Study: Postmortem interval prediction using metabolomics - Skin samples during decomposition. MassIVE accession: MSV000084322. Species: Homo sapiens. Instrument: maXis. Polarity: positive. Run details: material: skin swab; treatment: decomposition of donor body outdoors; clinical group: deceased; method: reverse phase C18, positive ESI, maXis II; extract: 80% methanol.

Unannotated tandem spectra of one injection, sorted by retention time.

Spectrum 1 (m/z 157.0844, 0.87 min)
95.086=609, 100.031=282, 105.035=582, 111.973=391, 157.082=9999

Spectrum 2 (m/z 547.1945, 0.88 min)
173.010=153, 188.124=116, 203.040=226, 219.108=153, 229.927=119, 233.079=1265, 234.084=360, 246.996=134, 283.037=125, 337.103=9999
337.289=137, 338.071=250, 338.111=1838, 338.205=131, 339.076=189, 339.121=287, 340.767=131, 365.132=128, 375.241=125, 381.062=134
401.968=116, 500.160=150

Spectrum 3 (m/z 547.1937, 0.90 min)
202.962=207, 215.010=211, 217.090=236, 232.965=294, 233.080=1605, 234.082=410, 235.067=178, 235.087=244, 261.118=265, 303.117=190
330.017=207, 335.127=178, 337.031=819, 337.105=9999, 338.050=182, 338.107=2464, 339.098=343, 351.160=211, 365.117=438, 502.092=207
531.149=215, 542.874=281

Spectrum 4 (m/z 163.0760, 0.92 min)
105.036=3630, 106.042=1359, 145.087=1014, 163.080=9999

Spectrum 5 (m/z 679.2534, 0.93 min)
93.118=182, 167.053=195, 211.096=156, 249.054=156, 273.104=224, 290.859=156, 311.046=175, 336.837=165, 337.106=4824, 338.114=1346
339.107=188, 339.226=178, 364.972=263, 365.026=217, 365.138=9999, 366.139=3330, 367.043=211, 367.149=386, 369.114=159, 393.848=191
460.065=156, 597.946=172

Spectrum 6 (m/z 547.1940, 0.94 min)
165.023=243, 233.077=1362, 234.078=324, 248.047=228, 249.037=294, 261.105=203, 262.978=182, 281.242=228, 309.085=248, 331.002=218
337.046=947, 337.104=9999, 338.108=3606, 339.105=527, 340.104=269, 357.143=213, 365.138=517, 369.092=218, 388.057=233, 395.040=299
408.069=198, 503.119=187

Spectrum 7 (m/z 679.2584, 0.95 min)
164.078=310, 209.159=161, 243.063=280, 243.087=229, 262.897=199, 318.011=225, 336.947=199, 337.106=4653, 338.110=815, 365.135=9999
365.198=212, 366.145=1909, 367.157=492, 368.822=157, 376.978=153, 393.976=216, 429.059=284, 432.139=225, 525.124=182, 539.267=195
541.212=157, 599.925=161

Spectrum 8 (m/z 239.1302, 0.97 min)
90.973=399, 105.035=5722, 106.036=1064, 112.072=998, 117.082=1529, 158.959=909, 163.045=288, 163.074=9999, 164.083=1597, 166.084=1442
170.009=865, 192.100=1308, 219.044=975, 235.047=1463

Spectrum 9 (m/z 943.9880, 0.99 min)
95.016=564, 160.971=853, 167.030=644, 243.281=225, 321.911=853, 337.106=499, 338.145=290, 456.959=853, 545.943=934, 562.507=709
612.044=467, 621.056=821, 733.931=531, 874.068=580, 943.985=9999

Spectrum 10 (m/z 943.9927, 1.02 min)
241.093=788, 245.038=460, 317.946=1051, 337.097=1199, 480.412=887, 513.512=460, 621.917=985, 644.091=1248, 678.025=443, 730.056=296
901.877=887, 902.022=591, 929.695=394, 940.864=328, 943.994=9999

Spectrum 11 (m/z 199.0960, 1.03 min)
105.019=1126, 106.018=2162, 113.022=1577, 135.944=901, 145.008=540, 160.989=1149, 163.080=991, 168.064=1532, 181.081=1058, 181.148=856
183.137=923, 184.106=248, 199.092=9999

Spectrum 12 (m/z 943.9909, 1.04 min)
105.977=2051, 242.117=3846, 375.035=6408, 442.659=9999, 454.906=3846, 534.896=4360, 536.527=4870, 558.852=7053, 575.047=2949, 605.132=6537
615.865=7306, 666.864=2051, 670.745=5000, 678.000=4360, 722.009=2051, 788.262=3078, 901.896=5384, 901.971=4102, 939.145=2308

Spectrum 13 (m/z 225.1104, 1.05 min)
105.034=9999, 107.087=5764, 149.057=5764, 191.127=6116, 207.066=4471, 207.129=8702, 223.262=1882

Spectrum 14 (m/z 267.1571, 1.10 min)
78.040=2007, 93.068=1313, 117.094=1970, 123.118=1460, 129.051=1533, 164.992=1825, 207.090=1387, 209.110=1642, 218.084=1898, 243.004=2372
246.034=876, 249.042=1167, 249.161=2481, 255.040=2226, 267.158=9999

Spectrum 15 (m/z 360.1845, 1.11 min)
105.015=1940, 105.033=1618, 163.078=9999, 164.058=743, 164.082=643, 181.040=754, 185.096=466, 213.059=454, 233.077=676, 247.063=521
288.941=466, 294.985=310, 296.195=632, 339.219=1208, 343.097=953, 343.150=399, 343.186=809, 344.158=466, 344.663=477

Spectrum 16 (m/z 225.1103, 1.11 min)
105.040=6789, 160.091=8272, 163.038=6789, 167.069=6298, 182.883=4073, 183.133=4199, 189.135=5678, 201.973=4321, 207.135=3704, 209.154=8272
219.035=4940, 219.109=9999

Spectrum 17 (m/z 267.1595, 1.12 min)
122.058=9999, 153.055=9999, 207.061=7867, 208.062=7046, 216.943=3933, 249.132=4098, 251.125=5410, 260.996=5735

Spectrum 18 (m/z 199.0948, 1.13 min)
95.040=1838, 97.069=1612, 105.034=2494, 105.069=806, 128.944=1435, 155.031=1209, 158.961=1637, 159.124=1712, 163.077=1688, 181.083=2971
184.057=1108, 188.021=1008, 199.092=9999

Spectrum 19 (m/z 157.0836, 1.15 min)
97.071=1190, 125.002=663, 139.064=850, 157.084=9999

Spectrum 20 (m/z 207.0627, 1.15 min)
105.013=1955, 105.033=2729, 129.093=3579, 160.979=443, 161.998=959, 167.070=2435, 207.066=9999

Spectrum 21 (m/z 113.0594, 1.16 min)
113.036=1642, 113.061=9999, 113.097=1919

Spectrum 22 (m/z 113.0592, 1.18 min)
85.069=1284, 113.061=9999

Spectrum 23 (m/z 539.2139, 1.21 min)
149.034=1354, 203.057=983, 223.135=677, 225.072=2336, 225.107=5327, 239.032=677, 256.980=1659, 261.109=1113, 268.154=1550, 325.195=961
326.182=1572, 327.984=742, 337.041=2423, 337.107=9999, 338.086=1769, 339.094=699, 365.131=1659, 367.151=917, 476.123=1070, 479.275=1026
521.105=1113, 521.254=742

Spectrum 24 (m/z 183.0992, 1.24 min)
99.943=485, 108.969=1034, 113.968=517, 123.043=468, 123.082=889, 125.061=743, 159.943=711, 159.967=2439, 164.035=1324, 167.004=1099
167.075=727, 167.105=1147, 170.962=501, 177.980=1599, 183.098=9999

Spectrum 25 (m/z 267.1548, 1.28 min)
85.099=2005, 191.017=434, 207.082=1246, 214.014=975, 215.030=1680, 267.151=9999

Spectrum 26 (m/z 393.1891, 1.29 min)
143.104=765, 149.028=1250, 150.024=671, 181.062=1175, 183.086=1380, 203.067=1399, 233.007=840, 233.077=9999, 234.087=2444, 245.022=746
247.119=895, 248.015=765, 249.133=746, 261.111=951, 275.074=1399, 282.977=410, 283.024=858, 325.188=951, 383.209=970, 387.255=727

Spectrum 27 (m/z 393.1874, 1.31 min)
148.951=850, 167.037=766, 177.053=585, 183.097=3635, 233.077=9999, 233.117=794, 234.021=682, 234.085=1615, 235.051=1254, 235.092=1197
261.096=557, 285.038=794, 289.071=794, 327.158=599, 329.199=571, 337.108=557, 355.086=738, 359.146=529, 367.015=474, 377.033=571
377.319=501, 391.156=724

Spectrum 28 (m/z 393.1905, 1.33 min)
85.105=533, 178.032=711, 182.907=467, 183.063=467, 183.099=722, 185.110=533, 214.009=533, 233.030=1000, 233.075=9999, 233.147=533
234.064=1100, 234.085=989, 235.022=589, 235.057=1355, 235.094=567, 241.007=478, 249.052=856, 261.099=444, 293.156=522, 321.079=544
359.184=533, 391.228=544

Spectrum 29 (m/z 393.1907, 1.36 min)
149.013=421, 181.057=391, 183.055=110, 183.095=1222, 195.130=541, 217.070=531, 226.005=812, 233.079=9999, 233.112=401, 234.081=3015
235.056=952, 235.081=771, 275.084=631

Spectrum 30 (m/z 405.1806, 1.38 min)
111.075=1125, 149.028=1198, 181.057=2959, 183.100=1272, 184.101=1662, 217.075=4033, 227.102=1125, 235.085=2077, 245.038=4328, 245.071=9999
246.068=1662, 247.064=3203, 251.054=1272, 262.988=1589, 263.030=1149, 263.072=8534, 273.186=1443, 323.142=1100, 359.139=2029, 359.168=2127
369.184=1467, 401.291=1321
